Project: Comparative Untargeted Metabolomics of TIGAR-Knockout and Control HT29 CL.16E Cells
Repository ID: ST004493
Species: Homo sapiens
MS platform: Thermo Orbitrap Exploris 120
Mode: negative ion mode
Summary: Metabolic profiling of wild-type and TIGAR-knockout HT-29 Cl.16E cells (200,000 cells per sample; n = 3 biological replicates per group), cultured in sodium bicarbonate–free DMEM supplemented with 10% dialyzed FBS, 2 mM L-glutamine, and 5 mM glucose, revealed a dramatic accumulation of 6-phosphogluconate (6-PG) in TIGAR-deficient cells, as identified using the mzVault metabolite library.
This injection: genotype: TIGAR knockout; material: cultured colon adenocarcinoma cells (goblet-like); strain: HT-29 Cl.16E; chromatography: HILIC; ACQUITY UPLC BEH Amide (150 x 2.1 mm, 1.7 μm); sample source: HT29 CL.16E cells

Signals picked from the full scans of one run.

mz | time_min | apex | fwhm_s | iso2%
273.1279 | 2.65 | 1.0e6 | 39 | -
70.9461 | 2.66 | 1.3e6 | 70 | -
233.0246 | 2.66 | 4.9e5 | 18 | -
931.7601 | 2.66 | 4.8e5 | 9 | -
979.3477 | 2.67 | 8.3e5 | 26 | -
149.9867 | 2.67 | 6.4e5 | 13 | -
942.0150 | 2.67 | 5.6e5 | 19 | -
149.0244 | 2.67 | 1.6e6 | 18 | -
836.5084 | 2.67 | 5.2e5 | 6 | -
231.0277 | 2.68 | 1.1e6 | 17 | -
837.0081 | 2.68 | 9.7e5 | 11 | -
214.0302 | 2.68 | 1.2e6 | 31 | -
214.0205 | 2.68 | 6.9e5 | 14 | -
700.5288 | 2.68 | 6.2e5 | 9 | -
730.0026 | 2.68 | 6.1e5 | 17 | -
784.3368 | 2.68 | 4.8e5 | 3 | -
689.9959 | 2.69 | 5.9e5 | 3 | 39
697.3298 | 2.70 | 5.5e5 | 19 | -
687.9991 | 2.70 | 5.1e5 | 3 | -
242.1762 | 2.70 | 2.4e6 | 3 | -
978.6819 | 2.70 | 7.5e5 | 43 | -
195.9761 | 2.71 | 8.1e5 | 67 | -
785.0029 | 2.71 | 6.2e5 | 16 | -
839.0059 | 2.72 | 7.9e5 | 16 | -
696.6642 | 2.72 | 7.4e5 | 12 | -
215.0142 | 2.72 | 3.4e6 | 15 | -
978.0163 | 2.72 | 5.4e5 | 28 | -
742.5395 | 2.73 | 7.6e5 | 8 | -
693.3355 | 2.74 | 6.0e5 | 12 | -
945.0111 | 2.74 | 9.3e5 | 31 | -
838.0060 | 2.75 | 1.7e6 | 54 | -
142.9729 | 2.75 | 1.3e6 | 68 | -
836.0091 | 2.75 | 1.2e6 | 44 | -
694.6670 | 2.75 | 9.9e5 | 48 | -
197.9732 | 2.75 | 4.9e5 | 64 | -
212.0331 | 2.76 | 3.4e6 | 33 | -
945.5102 | 2.76 | 6.9e5 | 26 | -
836.6746 | 2.76 | 9.7e5 | 13 | -
947.0085 | 2.76 | 4.7e5 | 5 | -
714.5080 | 2.77 | 7.5e5 | 8 | -
980.6791 | 2.78 | 8.4e5 | 43 | -
305.0966 | 2.78 | 1.1e6 | 4 | -
176.0564 | 2.78 | 9.1e5 | 32 | -
943.0139 | 2.78 | 6.7e5 | 31 | -
840.0032 | 2.79 | 9.9e5 | 24 | -
944.5116 | 2.79 | 7.8e5 | 8 | -
716.5243 | 2.79 | 4.6e5 | 9 | -
79.9573 | 2.79 | 1.3e6 | 23 | -
838.6717 | 2.80 | 9.4e5 | 51 | -
835.3434 | 2.81 | 6.8e5 | 8 | -
94.9808 | 2.81 | 3.8e6 | 22 | -
689.9960 | 2.81 | 3.1e6 | 3 | 49
687.9992 | 2.81 | 2.4e6 | 3 | -
871.3443 | 2.81 | 5.2e5 | 42 | -
981.3449 | 2.82 | 7.3e5 | 38 | -
498.3245 | 2.82 | 5.0e5 | 8 | -
944.0123 | 2.84 | 1.2e6 | 28 | -
140.9863 | 2.85 | 2.5e6 | 21 | -
124.9716 | 2.85 | 1.6e6 | 21 | -
946.5088 | 2.85 | 5.3e5 | 7 | -
499.6559 | 2.85 | 4.9e5 | 4 | -
123.9791 | 2.85 | 7.7e5 | 20 | -
112.9881 | 2.87 | 8.0e5 | 16 | -
242.1762 | 2.90 | 1.9e6 | 6 | -
840.5316 | 2.92 | 8.6e5 | 3 | -
167.8367 | 2.93 | 6.3e5 | 5 | -
305.0966 | 2.95 | 1.2e6 | 3 | -
842.5493 | 2.95 | 6.0e5 | 4 | 32
816.5325 | 2.95 | 7.0e5 | 5 | -
814.5163 | 2.95 | 5.8e5 | 4 | -
261.1067 | 2.95 | 7.0e5 | 2 | -
820.5633 | 2.98 | 5.9e6 | 4 | 31
818.5479 | 2.98 | 1.7e6 | 4 | -
750.5210 | 2.98 | 6.5e5 | 4 | -
778.5523 | 2.98 | 1.2e6 | 4 | -
806.5474 | 2.98 | 9.8e5 | 3 | 23
167.8366 | 2.99 | 7.2e5 | 2 | -
780.5684 | 2.99 | 1.2e6 | 5 | -
183.0066 | 2.99 | 1.1e6 | 9 | -
88.0596 | 2.99 | 6.0e5 | 3 | -
400.1009 | 3.00 | 5.2e5 | 41 | -
398.1039 | 3.00 | 1.4e6 | 111 | -
790.5160 | 3.00 | 9.7e5 | 3 | -
371.1042 | 3.00 | 7.0e5 | 26 | -
781.5715 | 3.00 | 6.1e5 | 4 | -
752.5365 | 3.01 | 2.3e6 | 4 | 31
780.5322 | 3.01 | 1.2e6 | 3 | -
778.5162 | 3.01 | 8.5e5 | 3 | 18
230.0250 | 3.01 | 5.7e5 | 9 | -
101.0356 | 3.02 | 7.2e5 | 6 | -
246.0732 | 3.02 | 2.9e6 | 5 | -
167.8366 | 3.02 | 7.7e5 | 2 | -
764.5002 | 3.03 | 4.6e6 | 3 | 20
129.0306 | 3.03 | 2.9e6 | 5 | -
228.0280 | 3.03 | 1.5e6 | 9 | -
85.1689 | 3.03 | 7.6e5 | 2 | -
410.0579 | 3.03 | 7.3e5 | 4 | -
824.4753 | 3.03 | 4.9e5 | 4 | 60
135.9451 | 3.03 | 4.1e6 | 10 | -
119.0350 | 3.04 | 7.9e5 | 11 | -
